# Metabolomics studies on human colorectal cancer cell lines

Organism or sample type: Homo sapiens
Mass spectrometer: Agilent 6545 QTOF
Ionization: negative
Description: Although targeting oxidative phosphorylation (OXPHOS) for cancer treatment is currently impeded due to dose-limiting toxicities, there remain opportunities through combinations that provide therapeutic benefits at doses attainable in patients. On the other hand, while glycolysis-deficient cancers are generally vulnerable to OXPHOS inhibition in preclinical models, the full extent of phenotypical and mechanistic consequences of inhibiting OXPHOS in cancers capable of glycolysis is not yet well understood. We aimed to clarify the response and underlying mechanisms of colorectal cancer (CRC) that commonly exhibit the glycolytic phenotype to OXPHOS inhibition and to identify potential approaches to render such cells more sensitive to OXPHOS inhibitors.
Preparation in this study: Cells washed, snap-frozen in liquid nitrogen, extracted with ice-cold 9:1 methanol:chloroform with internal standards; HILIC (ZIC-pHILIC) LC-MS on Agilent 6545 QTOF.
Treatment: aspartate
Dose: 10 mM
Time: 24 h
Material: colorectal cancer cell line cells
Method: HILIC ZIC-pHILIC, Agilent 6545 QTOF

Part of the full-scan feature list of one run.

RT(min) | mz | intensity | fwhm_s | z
24.85 | 156.944 | 2.5e3 | 19 | -
24.87 | 310.934 | 2.5e3 | 7 | -
24.88 | 336.899 | 3.2e3 | 47 | -
24.91 | 335.040 | 3.0e3 | 32 | -
24.92 | 436.110 | 4.6e3 | 18 | -
24.92 | 268.009 | 4.0e3 | 24 | -
24.92 | 174.959 | 3.1e3 | 9 | -
24.92 | 426.078 | 2.8e3 | 32 | -
24.93 | 418.099 | 3.8e3 | 6 | -
24.93 | 326.052 | 2.9e3 | 16 | -
24.94 | 252.998 | 4.1e3 | 22 | -
24.94 | 344.062 | 2.7e3 | 12 | -
24.95 | 373.083 | 3.5e3 | 162 | 1
24.95 | 466.891 | 3.3e3 | 7 | -
24.95 | 329.092 | 3.2e3 | 37 | -
24.96 | 562.881 | 4.7e3 | 7 | -
24.96 | 416.112 | 2.9e3 | 7 | -
25.00 | 235.007 | 3.2e3 | 20 | -
25.00 | 314.886 | 2.4e3 | 137 | -
25.02 | 254.919 | 2.5e3 | 37 | 3
25.03 | 273.903 | 2.8e3 | 7 | -
25.05 | 237.141 | 5.1e3 | 11 | -
25.05 | 418.098 | 3.7e3 | 14 | 1
25.06 | 198.954 | 9.8e3 | 8 | -
25.06 | 242.979 | 2.6e3 | 11 | -
25.10 | 96.990 | 4.3e3 | 10 | -
25.11 | 198.960 | 9.8e3 | 16 | -
25.13 | 145.098 | 1.1e4 | 17 | 1
25.13 | 145.113 | 5.7e3 | 14 | -
25.15 | 326.033 | 5.3e3 | 37 | -
25.18 | 174.959 | 2.4e3 | 7 | -
25.20 | 174.956 | 3.9e3 | 14 | -
25.22 | 232.924 | 7.5e3 | 8 | -
25.22 | 292.907 | 3.9e3 | 6 | -
25.24 | 466.893 | 3.3e3 | 10 | -
25.24 | 326.052 | 2.6e3 | 10 | -
25.31 | 250.966 | 3.3e3 | 131 | -
25.31 | 78.978 | 2.8e3 | 49 | -
25.33 | 436.110 | 4.2e3 | 22 | -
25.40 | 388.913 | 8.2e3 | 7 | -
25.40 | 326.032 | 4.4e3 | 17 | -
25.40 | 373.082 | 3.2e3 | 83 | -
25.41 | 197.957 | 3.0e3 | 8 | -
25.42 | 197.964 | 2.8e3 | 14 | -
25.43 | 111.009 | 3.3e3 | 118 | -
25.47 | 196.909 | 5.8e3 | 7 | -
25.47 | 250.947 | 5.7e3 | 139 | -
25.47 | 258.940 | 3.9e3 | 58 | -
25.47 | 588.881 | 2.8e3 | 5 | -
25.47 | 510.902 | 2.6e3 | 11 | -
25.49 | 352.076 | 2.4e3 | 41 | -
25.66 | 232.925 | 5.9e3 | 7 | -
25.67 | 197.964 | 2.4e3 | 5 | -
25.69 | 120.972 | 6.6e3 | 128 | -
25.69 | 136.951 | 3.2e3 | 18 | -
25.69 | 174.956 | 2.6e3 | 23 | -
25.71 | 120.988 | 4.4e3 | 170 | -
25.75 | 563.882 | 2.6e3 | 11 | -
25.84 | 588.878 | 4.0e3 | 5 | -
25.84 | 418.099 | 3.6e3 | 29 | -
25.91 | 388.913 | 1.0e4 | 11 | -
25.92 | 328.944 | 1.2e4 | 157 | -
25.92 | 310.935 | 3.6e3 | 22 | -
25.95 | 330.923 | 4.7e3 | 121 | -
25.96 | 191.036 | 8.0e3 | 151 | -
25.96 | 156.908 | 2.9e3 | 11 | -
25.98 | 273.887 | 3.3e3 | 24 | -
25.99 | 344.063 | 3.1e3 | 34 | -
25.99 | 336.903 | 2.8e3 | 6 | -
26.00 | 329.924 | 4.5e3 | 119 | -
26.00 | 196.906 | 4.0e3 | 12 | -
26.01 | 329.946 | 2.5e3 | 32 | -
26.02 | 410.900 | 3.7e3 | 86 | -
26.05 | 274.912 | 2.8e3 | 8 | -
26.08 | 344.063 | 3.7e3 | 7 | -
26.09 | 174.959 | 2.5e3 | 16 | -
26.10 | 173.120 | 4.6e3 | 24 | -
26.11 | 310.934 | 4.1e3 | 4 | -
26.11 | 370.884 | 2.6e3 | 34 | -
26.12 | 326.031 | 3.8e3 | 34 | -
26.14 | 198.954 | 1.1e4 | 11 | -
26.14 | 173.104 | 9.2e3 | 21 | 1
26.14 | 198.968 | 8.5e3 | 11 | -
26.19 | 232.930 | 7.4e3 | 35 | -
26.21 | 131.083 | 2.5e3 | 17 | -
26.24 | 242.979 | 2.6e3 | 46 | -
26.29 | 174.956 | 2.9e3 | 22 | -
26.31 | 390.912 | 2.7e3 | 6 | -
26.31 | 273.888 | 2.6e3 | 9 | -
26.37 | 232.929 | 8.7e3 | 8 | -
26.39 | 165.019 | 6.0e3 | 143 | -
26.40 | 436.108 | 6.1e3 | 15 | -
26.40 | 197.959 | 3.3e3 | 26 | -
26.43 | 511.875 | 3.0e3 | 105 | -
26.45 | 232.925 | 1.0e4 | 11 | -
26.45 | 652.084 | 2.5e3 | 73 | -
26.45 | 512.874 | 2.5e3 | 69 | -
26.47 | 96.960 | 7.8e3 | 106 | -
26.48 | 198.954 | 1.1e4 | 21 | -
26.48 | 589.853 | 4.7e3 | 114 | -
